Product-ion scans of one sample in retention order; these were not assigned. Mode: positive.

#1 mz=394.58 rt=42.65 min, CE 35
#m/z	intensidad
143.25	34
160.41	30
265.31	30
365.05	27
376.92	100
379.72	81

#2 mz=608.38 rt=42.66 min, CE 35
#m/z	intensidad
327.29	4
415.47	4
547.52	3
573.36	3
591.20	100
599.62	5

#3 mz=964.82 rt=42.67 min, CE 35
#m/z	intensidad
875.66	100

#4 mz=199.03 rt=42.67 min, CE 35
#m/z	intensidad
68.97	29
83.04	45
83.97	30
97.02	42
97.79	19
106.92	19
111.09	25
112.03	16
124.89	17
158.03	100
163.11	19
169.10	23
180.32	26
181.09	70

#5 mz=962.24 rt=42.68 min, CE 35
#m/z	intensidad
615.88	100
776.54	38

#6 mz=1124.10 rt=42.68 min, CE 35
#m/z	intensidad
378.81	35
451.85	55
467.38	24
982.38	66
991.77	46
1022.50	32
1115.30	100

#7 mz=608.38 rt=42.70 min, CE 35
#m/z	intensidad
177.33	13
352.95	8
573.39	7
590.22	7
591.37	100
599.82	16

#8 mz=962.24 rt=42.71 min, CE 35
#m/z	intensidad
887.89	89
922.17	100
943.82	53
950.37	70
962.39	36

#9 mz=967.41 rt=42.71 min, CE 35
#m/z	intensidad
459.89	100
948.74	60

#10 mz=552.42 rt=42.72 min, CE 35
#m/z	intensidad
235.21	33
257.57	25
314.42	16
413.16	14
434.28	39
438.02	16
456.59	50
464.81	28
507.12	34
509.96	18
511.33	55
516.29	35
534.12	100
535.16	99

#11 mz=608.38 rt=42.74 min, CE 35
#m/z	intensidad
327.18	3
441.28	5
547.31	4
589.77	4
591.36	100

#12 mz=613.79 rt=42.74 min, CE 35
#m/z	intensidad
424.34	36
550.41	81
569.88	100
586.39	22
595.12	78
613.87	78

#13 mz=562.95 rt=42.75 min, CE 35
#m/z	intensidad
308.23	18
345.13	31
422.28	16
438.15	43
464.41	100
516.22	41
546.35	18

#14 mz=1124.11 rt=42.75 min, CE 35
#m/z	intensidad
465.29	100
878.53	60
993.30	28
1124.28	53

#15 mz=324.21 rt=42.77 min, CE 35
#m/z	intensidad
268.16	100

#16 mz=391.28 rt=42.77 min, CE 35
#m/z	intensidad
148.92	100
149.84	37
166.95	18
168.03	10
247.25	6
260.39	30
261.62	37
279.36	33
280.13	60
321.16	9
329.02	11
361.29	11
363.88	9
374.20	9

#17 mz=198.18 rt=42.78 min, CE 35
#m/z	intensidad
68.90	63
80.88	35
82.96	60
93.02	30
95.02	21
96.97	100
100.00	30
106.90	44
111.08	32
114.02	21
121.04	66
135.08	28
156.90	70
180.06	35

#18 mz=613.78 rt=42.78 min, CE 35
#m/z	intensidad
489.83	96
517.18	26
526.06	23
553.84	16
568.04	100
596.48	25
597.39	32

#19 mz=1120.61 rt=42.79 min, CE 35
#m/z	intensidad
627.41	100

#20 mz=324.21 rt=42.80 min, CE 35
#m/z	intensidad
268.13	100

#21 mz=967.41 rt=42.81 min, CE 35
#m/z	intensidad
576.43	15
680.30	100
720.99	26

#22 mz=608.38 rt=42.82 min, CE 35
#m/z	intensidad
265.08	3
309.32	6
353.34	4
585.35	3
591.27	100
592.25	55
600.62	4

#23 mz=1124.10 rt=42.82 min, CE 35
#m/z	intensidad
348.26	33
880.33	17
991.22	100

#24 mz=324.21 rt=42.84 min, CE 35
#m/z	intensidad
268.10	100

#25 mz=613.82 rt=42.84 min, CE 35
#m/z	intensidad
177.17	57
260.98	20
373.56	20
427.07	25
455.29	40
479.06	49
573.22	100
578.81	22
595.09	41
613.88	23

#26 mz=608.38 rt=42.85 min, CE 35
#m/z	intensidad
265.06	7
459.23	5
567.74	7
577.71	7
591.35	100
592.41	44

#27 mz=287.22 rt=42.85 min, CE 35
#m/z	intensidad
99.01	7
158.91	10
167.14	10
168.85	19
186.95	28
198.08	13
199.13	11
217.22	48
224.87	8
241.16	28
245.96	29
256.12	6
269.02	100
269.69	11

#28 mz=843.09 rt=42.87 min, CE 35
#m/z	intensidad
525.39	85
713.88	100
804.78	29
807.04	79

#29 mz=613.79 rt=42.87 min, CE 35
#m/z	intensidad
247.02	20
454.98	12
467.35	32
511.78	20
572.26	14
578.10	86
613.63	100

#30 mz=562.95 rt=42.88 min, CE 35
#m/z	intensidad
178.26	12
297.32	12
320.98	8
368.25	42
443.25	8
496.74	20
517.35	26
520.61	39
521.85	19
545.15	100
556.45	62

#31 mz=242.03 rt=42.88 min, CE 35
#m/z	intensidad
149.90	19
196.29	5
199.36	11
200.91	100
213.74	6
218.90	14
232.48	13

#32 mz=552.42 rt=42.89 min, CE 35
#m/z	intensidad
329.30	41
414.44	13
434.01	30
447.39	13
450.00	16
488.33	21
490.82	22
506.94	30
513.60	19
516.01	21
534.25	27
535.20	100

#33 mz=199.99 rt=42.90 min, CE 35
#m/z	intensidad
96.03	5
110.67	5
111.54	3
115.10	9
115.97	6
158.92	100
171.04	4

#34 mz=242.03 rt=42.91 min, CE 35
#m/z	intensidad
123.15	8
127.15	3
186.16	7
200.74	100
201.41	10
211.27	10
223.21	4
224.34	12

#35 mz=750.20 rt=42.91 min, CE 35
#m/z	intensidad
629.59	100

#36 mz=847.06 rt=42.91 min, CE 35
#m/z	intensidad
619.94	100
741.46	73
800.86	100

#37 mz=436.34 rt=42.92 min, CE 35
#m/z	intensidad
163.25	4
185.11	12
216.94	5
259.15	7
260.53	6
301.22	7
332.75	7
340.86	4
351.43	9
391.11	100
394.27	9
418.70	24
419.31	18
436.02	6

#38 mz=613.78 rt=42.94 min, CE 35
#m/z	intensidad
427.38	14
543.32	25
555.29	10
595.83	100
613.59	30

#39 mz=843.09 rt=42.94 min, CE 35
#m/z	intensidad
810.02	100
819.39	20
830.14	6
842.94	7

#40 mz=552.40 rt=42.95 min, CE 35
#m/z	intensidad
329.38	95
535.50	100

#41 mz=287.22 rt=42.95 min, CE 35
#m/z	intensidad
174.97	24
185.13	15
187.25	7
189.34	6
198.79	10
211.03	10
225.53	7
227.03	12
238.07	6
240.74	20
245.99	40
250.99	27
269.17	100
270.21	7

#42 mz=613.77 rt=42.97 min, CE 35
#m/z	intensidad
173.38	26
296.13	8
365.18	8
433.04	36
516.57	44
568.12	37
579.22	37
582.43	18
594.99	100
596.56	59

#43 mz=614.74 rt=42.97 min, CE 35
#m/z	intensidad
473.62	100
570.20	25
597.40	78

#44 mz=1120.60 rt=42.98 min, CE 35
#m/z	intensidad
703.21	100

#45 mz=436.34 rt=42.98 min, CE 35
#m/z	intensidad
139.02	11
171.03	15
342.48	24
391.05	100
413.53	7
418.83	18

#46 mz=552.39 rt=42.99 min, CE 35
#m/z	intensidad
326.92	7
490.10	21
493.09	5
507.40	20
514.93	19
524.55	56
529.20	42
534.20	10
535.35	100
552.69	7

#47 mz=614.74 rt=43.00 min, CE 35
#m/z	intensidad
423.18	26
534.80	98
573.46	24
591.00	100
597.21	95

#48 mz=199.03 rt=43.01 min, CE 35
#m/z	intensidad
59.94	13
82.98	41
84.13	12
85.96	18
96.92	60
100.14	19
106.98	49
110.79	15
139.05	40
156.16	23
158.04	100
162.91	25
171.21	20
181.09	99

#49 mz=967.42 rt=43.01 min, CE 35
#m/z	intensidad
460.28	28
503.74	100
948.93	53

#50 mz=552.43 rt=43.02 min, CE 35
#m/z	intensidad
431.20	100
502.32	47
534.86	24

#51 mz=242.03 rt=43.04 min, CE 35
#m/z	intensidad
82.48	4
122.93	8
133.29	5
200.77	100
224.10	31

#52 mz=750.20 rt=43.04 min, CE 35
#m/z	intensidad
365.74	3
692.91	100
734.83	4

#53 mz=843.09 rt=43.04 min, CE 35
#m/z	intensidad
459.34	42
828.78	100

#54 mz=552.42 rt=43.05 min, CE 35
#m/z	intensidad
313.63	21
420.01	65
535.51	100

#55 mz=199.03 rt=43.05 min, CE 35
#m/z	intensidad
70.04	11
80.95	10
83.01	19
93.03	13
97.02	44
100.29	10
107.07	14
111.01	24
120.87	15
125.19	12
129.01	25
157.98	100
181.06	81
190.23	20

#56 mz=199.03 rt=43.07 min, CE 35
#m/z	intensidad
81.08	13
85.77	10
93.08	17
96.85	10
111.10	27
112.86	13
124.22	13
127.91	44
134.90	10
138.98	16
158.06	100
163.70	23
171.23	13
181.04	24

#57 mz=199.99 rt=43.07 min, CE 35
#m/z	intensidad
80.78	3
83.90	3
99.83	4
114.92	4
155.96	3
158.96	100
163.55	3
164.17	5
176.86	4

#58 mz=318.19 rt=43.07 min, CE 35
#m/z	intensidad
255.32	52
273.25	100
282.96	20
286.81	16

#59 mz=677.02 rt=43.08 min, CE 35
#m/z	intensidad
303.82	18
630.93	22
646.13	100
658.93	11

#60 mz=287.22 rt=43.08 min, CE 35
#m/z	intensidad
187.16	24
220.93	22
225.05	43
245.43	100
246.15	51
269.39	92

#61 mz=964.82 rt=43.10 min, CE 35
#m/z	intensidad
285.70	22
931.18	100
944.72	24

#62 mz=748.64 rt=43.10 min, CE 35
#m/z	intensidad
545.36	98
546.22	88
695.13	100
748.47	38

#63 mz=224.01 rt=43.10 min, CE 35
#m/z	intensidad
148.81	5
163.11	5
163.77	8
165.91	5
183.01	100
200.94	13
207.07	68

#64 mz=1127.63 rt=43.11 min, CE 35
#m/z	intensidad
945.49	100
1071.87	26

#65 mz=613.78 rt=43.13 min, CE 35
#m/z	intensidad
507.01	63
513.39	70
561.06	85
568.03	79
568.76	100

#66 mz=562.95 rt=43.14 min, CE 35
#m/z	intensidad
222.38	40
255.21	49
498.44	100
517.04	93

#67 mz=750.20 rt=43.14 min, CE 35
#m/z	intensidad
297.51	25
360.06	33
722.01	30
728.18	100

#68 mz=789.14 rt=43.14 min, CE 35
#m/z	intensidad
396.58	72
581.75	100
656.69	93

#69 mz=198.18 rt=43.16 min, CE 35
#m/z	intensidad
68.90	23
81.06	38
83.06	74
94.92	100
96.92	58
110.72	27
121.13	46
123.07	32
125.16	36
127.99	35
155.88	18
156.83	54
180.31	29
181.21	18

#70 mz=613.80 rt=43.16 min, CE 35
#m/z	intensidad
355.29	19
547.98	33
590.64	100
595.87	13
599.32	9

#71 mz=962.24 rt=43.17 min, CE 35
#m/z	intensidad
300.93	100
314.36	32
603.25	26

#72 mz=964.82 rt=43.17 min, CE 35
#m/z	intensidad
457.46	51
592.51	100
838.95	36

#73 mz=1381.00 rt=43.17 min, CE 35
#m/z	intensidad
395.62	57
794.79	100
1040.37	47
1142.39	46

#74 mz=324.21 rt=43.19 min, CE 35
#m/z	intensidad
268.23	100

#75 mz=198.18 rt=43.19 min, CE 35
#m/z	intensidad
68.92	97
71.90	33
80.87	59
82.89	97
95.01	88
97.05	100
106.98	93
110.91	44
114.07	57
121.20	51
125.04	37
126.09	33
157.13	30
180.08	88

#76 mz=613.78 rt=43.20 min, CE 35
#m/z	intensidad
199.50	43
309.04	11
415.04	46
472.04	100
595.40	17

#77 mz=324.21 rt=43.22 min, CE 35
#m/z	intensidad
212.13	4
268.21	100

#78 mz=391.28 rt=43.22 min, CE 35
#m/z	intensidad
108.65	16
149.98	38
167.04	58
186.12	10
217.06	33
233.08	17
278.99	55
279.86	100
296.66	11
332.98	45
360.98	43
375.03	98

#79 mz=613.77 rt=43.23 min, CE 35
#m/z	intensidad
216.92	56
473.43	39
569.38	48
596.28	32
596.97	100
613.42	20

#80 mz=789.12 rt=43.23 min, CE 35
#m/z	intensidad
327.38	37
781.47	100

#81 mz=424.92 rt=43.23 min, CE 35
#m/z	intensidad
139.84	42
169.12	72
242.12	80
274.98	53
286.97	35
305.24	100
365.45	62
406.40	70
407.28	74
407.93	42

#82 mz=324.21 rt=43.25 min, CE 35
#m/z	intensidad
212.21	3
268.25	100

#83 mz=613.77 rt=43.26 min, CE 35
#m/z	intensidad
301.36	19
607.86	100

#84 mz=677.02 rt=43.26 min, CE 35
#m/z	intensidad
366.00	77
502.03	32
503.19	22
635.72	100

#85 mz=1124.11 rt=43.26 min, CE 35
#m/z	intensidad
391.30	100
514.43	82
1124.19	78

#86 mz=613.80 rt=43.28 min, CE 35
#m/z	intensidad
279.46	41
489.32	35
495.63	39
534.30	100
597.12	20

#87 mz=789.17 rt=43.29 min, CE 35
#m/z	intensidad
493.30	100
589.23	26
740.51	26
753.13	36
786.82	96

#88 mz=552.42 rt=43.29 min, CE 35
#m/z	intensidad
224.39	100
341.07	81
534.93	31
535.60	34

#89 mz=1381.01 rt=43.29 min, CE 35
#m/z	intensidad
602.05	25
844.82	100
1268.78	82

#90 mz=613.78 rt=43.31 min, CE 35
#m/z	intensidad
488.85	35
552.00	53
554.99	28
577.97	19
596.19	100

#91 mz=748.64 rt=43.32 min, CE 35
#m/z	intensidad
521.65	28
619.95	100
668.94	23

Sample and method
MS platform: LTQ-FT (Thermo Fisher Scientific)
Sample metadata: blank or medium control
Study: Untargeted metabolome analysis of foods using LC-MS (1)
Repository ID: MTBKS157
